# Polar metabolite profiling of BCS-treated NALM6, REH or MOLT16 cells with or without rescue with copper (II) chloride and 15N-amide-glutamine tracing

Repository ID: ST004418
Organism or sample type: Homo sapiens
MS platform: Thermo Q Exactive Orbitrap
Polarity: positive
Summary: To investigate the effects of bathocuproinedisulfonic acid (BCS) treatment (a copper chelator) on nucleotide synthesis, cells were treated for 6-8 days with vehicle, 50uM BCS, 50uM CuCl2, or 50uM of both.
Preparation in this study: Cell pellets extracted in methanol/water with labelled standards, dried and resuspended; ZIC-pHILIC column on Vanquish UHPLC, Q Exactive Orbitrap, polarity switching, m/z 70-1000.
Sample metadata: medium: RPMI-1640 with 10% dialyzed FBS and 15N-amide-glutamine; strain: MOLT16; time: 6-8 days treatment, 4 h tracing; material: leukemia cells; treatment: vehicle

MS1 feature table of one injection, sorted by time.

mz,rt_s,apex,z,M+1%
242.066,470,3.0e5,-,-
400.096,470,2.3e5,-,-
302.135,470,1.1e5,-,-
138.092,470,1.0e5,-,-
120.070,470,8.3e4,-,-
318.078,471,7.4e5,-,-
317.096,471,6.4e5,1,15
319.112,471,3.4e5,-,-
231.061,471,2.1e5,-,-
270.102,471,1.7e5,-,-
334.052,471,1.5e5,-,-
365.090,471,1.2e5,-,-
117.018,471,1.1e5,-,-
172.024,471,1.1e5,-,-
355.097,471,8.5e4,-,-
289.054,473,7.2e5,1,13
89.035,473,3.9e5,-,-
329.047,473,3.3e5,-,-
426.124,473,2.7e5,-,-
415.155,473,1.5e5,-,-
110.024,473,1.2e5,-,-
409.116,473,1.1e5,-,-
198.149,473,9.9e4,-,-
401.067,473,9.6e4,-,-
259.063,473,9.1e4,-,-
144.066,474,5.6e5,-,-
290.086,474,3.9e5,-,-
345.091,474,1.9e5,-,-
120.061,474,8.7e4,-,-
379.085,476,1.8e5,-,-
371.092,476,1.4e5,-,-
339.079,476,1.3e5,-,-
568.085,476,1.0e5,-,-
352.320,476,9.2e4,-,-
352.086,476,9.1e4,-,-
319.082,476,9.0e4,-,-
177.087,476,8.3e4,-,-
374.069,476,8.3e4,-,-
359.107,477,9.1e5,1,17
236.014,477,5.3e5,-,-
